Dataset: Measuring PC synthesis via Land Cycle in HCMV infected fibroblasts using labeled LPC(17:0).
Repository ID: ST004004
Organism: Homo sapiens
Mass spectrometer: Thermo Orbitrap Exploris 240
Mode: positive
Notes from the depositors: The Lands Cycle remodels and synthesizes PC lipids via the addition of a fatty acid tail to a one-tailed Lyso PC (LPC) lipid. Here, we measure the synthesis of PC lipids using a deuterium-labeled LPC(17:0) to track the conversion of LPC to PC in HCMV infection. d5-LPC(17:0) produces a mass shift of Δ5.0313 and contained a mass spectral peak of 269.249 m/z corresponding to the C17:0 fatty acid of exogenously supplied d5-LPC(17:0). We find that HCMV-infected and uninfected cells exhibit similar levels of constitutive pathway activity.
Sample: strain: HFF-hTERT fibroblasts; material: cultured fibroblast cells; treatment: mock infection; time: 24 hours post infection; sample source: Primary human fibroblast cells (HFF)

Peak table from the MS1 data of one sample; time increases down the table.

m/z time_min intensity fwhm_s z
516.332 17.46 1.1e5 72 -
725.366 17.46 1.1e5 308 -
810.755 17.46 9.4e4 5 -
554.348 17.46 9.2e4 58 -
675.554 17.46 8.7e4 238 -
932.864 17.46 8.1e4 5 -
665.309 17.46 7.5e4 106 -
629.555 17.47 1.8e5 12 -
423.214 17.68 4.8e5 520 -
490.228 17.68 2.3e5 395 -
437.273 17.68 2.2e5 468 -
526.316 17.68 1.8e5 409 -
960.894 17.68 1.8e5 8 -
958.878 17.68 1.5e5 23 -
962.907 17.68 1.0e5 6 1
750.559 17.68 1.0e5 6 -
558.422 17.68 9.4e4 28 -
981.867 17.68 8.9e4 11 -
551.356 17.68 8.7e4 37 -
728.667 17.69 7.5e4 28 -
610.410 17.74 1.6e5 83 -
488.337 17.74 1.1e5 34 1
563.413 17.74 9.2e4 32 -
214.217 17.74 8.6e4 233 -
212.201 17.76 8.7e4 324 -
782.723 17.83 1.8e5 16 -
453.394 17.83 1.6e5 309 -
685.617 17.83 1.2e5 6 -
988.923 17.83 9.1e4 8 -
713.649 17.83 7.8e4 15 -
464.264 17.86 1.5e5 512 -
616.542 17.87 1.5e5 253 -
405.210 17.88 8.5e4 350 -
683.319 17.89 1.4e5 333 -
588.511 17.89 1.1e5 249 -
376.212 17.95 9.4e5 570 -
436.269 17.95 7.8e5 621 -
520.363 17.95 5.8e5 362 -
418.259 17.95 5.6e5 629 -
568.363 17.95 5.0e5 355 -
209.117 17.95 4.8e5 567 1
285.298 17.95 4.2e5 835 -
562.410 17.95 2.6e5 94 -
422.217 17.95 2.0e5 437 -
550.352 17.95 1.9e5 67 -
442.295 17.95 1.6e5 76 -
461.309 17.95 8.9e4 77 -
371.316 17.95 8.2e4 193 -
532.363 17.95 8.1e4 95 1
478.316 17.96 6.0e5 468 -
484.269 17.96 5.4e5 571 -
502.353 17.96 5.2e5 178 -
548.358 17.96 1.2e5 21 1
457.136 17.96 1.1e5 148 -
983.883 17.97 1.1e5 6 -
959.883 17.97 9.3e4 12 -
783.727 17.97 8.8e4 42 -
460.306 18.08 3.0e5 386 -
488.301 18.08 1.5e5 311 -
358.201 18.11 8.6e5 800 -
479.320 18.11 1.9e5 367 -
672.605 18.47 1.6e5 75 -
424.218 18.47 1.4e5 437 -
660.489 18.47 1.1e5 172 -
521.367 18.48 1.9e5 134 -
503.356 18.48 1.6e5 93 -
484.155 18.52 1.6e5 236 -
980.864 18.52 1.3e5 7 -
985.899 18.52 1.2e5 4 -
359.205 18.64 2.1e5 567 -
357.318 18.64 8.2e4 116 -
528.411 18.65 1.7e5 512 -
961.898 18.72 1.2e5 11 -
517.220 18.82 7.9e4 112 -
506.311 18.92 7.7e4 29 -
471.214 18.93 2.1e5 475 -
531.272 18.96 1.4e5 410 -
450.358 19.07 2.7e5 26 -
514.395 19.07 8.6e4 233 -
750.559 19.28 1.2e5 3 -
961.899 19.28 1.2e5 5 1
454.374 19.28 1.1e5 267 -
740.676 19.28 1.0e5 6 -
591.460 19.30 3.7e5 556 -
956.864 19.30 1.3e5 6 1
467.165 19.30 1.3e5 386 -
984.894 19.48 1.9e5 12 -
962.908 19.48 8.4e4 6 -
441.297 19.60 9.3e4 161 -
209.201 19.60 8.3e4 218 -
563.428 19.61 4.1e5 560 -
442.228 19.61 3.4e5 438 -
619.491 19.62 2.6e5 548 -
420.345 19.62 8.3e4 16 -
306.277 19.62 8.0e4 20 1
987.914 19.79 9.2e4 6 -
225.196 19.79 8.0e4 76 -
602.447 20.37 7.6e4 39 -
428.176 20.39 1.1e5 369 -
470.369 20.40 7.6e4 73 -
535.153 20.42 7.9e4 226 -
685.617 20.45 9.2e4 12 -
401.184 20.46 9.7e4 342 -
414.270 20.61 2.0e5 560 -
409.162 20.86 1.9e5 474 -
413.266 21.13 7.4e5 580 -
427.173 21.13 3.8e5 427 -
483.272 21.13 3.4e5 489 -
982.879 21.13 1.5e5 8 -
958.879 21.13 1.2e5 8 -
987.914 21.13 1.0e5 3 1
620.494 21.13 1.0e5 233 -
957.868 21.13 9.9e4 6 -
478.389 21.34 8.1e5 4 1
656.582 21.34 4.0e5 10 -
600.520 21.34 3.0e5 47 -
398.363 21.34 2.7e5 409 -
520.436 21.34 2.5e5 30 1
469.220 21.34 2.0e5 414 -
569.367 21.34 1.9e5 81 -
279.159 21.34 1.8e5 521 -
464.373 21.34 1.5e5 23 -
980.864 21.34 1.4e5 3 -
983.883 21.34 1.1e5 7 -
985.898 21.34 1.0e5 3 -
956.863 21.34 9.9e4 3 -
506.348 21.34 9.7e4 4 -
506.420 21.34 8.8e4 3 1
381.298 21.34 8.5e4 360 -
959.883 21.34 8.4e4 13 -
397.141 21.41 7.7e4 91 -
536.400 21.42 9.9e4 263 -
451.361 21.56 9.7e4 20 -
960.894 21.65 1.7e5 3 -
754.692 21.73 2.8e5 4 -
982.879 21.73 1.7e5 4 1
960.894 21.73 1.5e5 4 1
765.578 21.73 1.4e5 10 -
986.910 21.73 1.4e5 10 1
980.864 21.73 1.4e5 4 1
750.559 21.73 1.1e5 4 -
783.727 21.73 9.0e4 8 1
985.898 21.73 9.0e4 4 -
959.883 21.73 8.6e4 4 -
810.755 21.73 8.4e4 4 -
704.516 21.73 7.9e4 16 -
740.677 21.73 7.8e4 9 -
535.397 21.74 2.9e5 553 -
564.432 21.74 1.5e5 550 -
435.322 21.81 7.9e4 11 1
760.585 21.83 3.5e5 3 1
295.957 21.83 7.9e4 33 -
881.756 21.83 7.7e4 9 1
520.333 21.85 1.3e5 4 1
363.157 21.86 1.3e5 472 -
564.359 21.87 1.2e5 5 -
415.152 21.87 7.6e4 16 -
445.233 21.88 2.1e5 7 1
556.860 21.89 8.2e4 13 -
420.885 21.91 1.0e5 15 -
692.835 21.92 1.3e5 12 -
497.382 21.92 9.5e4 13 1
488.873 21.92 8.8e4 14 -
828.810 21.92 8.3e4 10 -
278.245 21.93 1.4e5 504 -
624.848 21.93 1.1e5 12 -
579.402 21.93 7.5e4 16 -
760.823 21.94 1.2e5 11 -
770.852 21.95 2.5e5 10 1
430.914 21.97 5.0e5 14 -
226.952 21.97 4.3e5 15 -
634.876 21.97 2.7e5 11 1
906.826 21.97 1.0e5 8 -
540.890 21.97 8.1e4 15 -
702.864 21.98 3.4e5 11 1
566.889 21.98 3.2e5 11 1
838.839 21.98 2.3e5 10 1
362.926 21.98 1.8e5 14 -
608.877 21.98 1.0e5 14 -
424.897 21.98 8.4e4 20 -
498.901 21.99 3.2e5 12 1
379.131 22.05 9.2e4 18 1
784.586 22.36 9.6e5 3 1
703.575 22.36 9.3e5 3 1
746.570 22.36 9.1e5 3 1
810.601 22.36 7.8e5 3 1
706.539 22.36 7.0e5 3 1
813.685 22.36 6.9e5 3 1
782.569 22.36 6.6e5 3 1
808.585 22.36 5.9e5 3 1
812.617 22.36 5.6e5 3 1
397.331 22.36 4.2e5 3 1
774.601 22.36 4.0e5 3 1
772.586 22.36 3.8e5 4 1
744.554 22.36 3.5e5 4 1
730.539 22.36 3.5e5 3 1
746.606 22.36 3.3e5 4 1
718.538 22.36 3.2e5 3 1
369.300 22.36 3.1e5 3 1
558.473 22.36 3.1e5 3 1
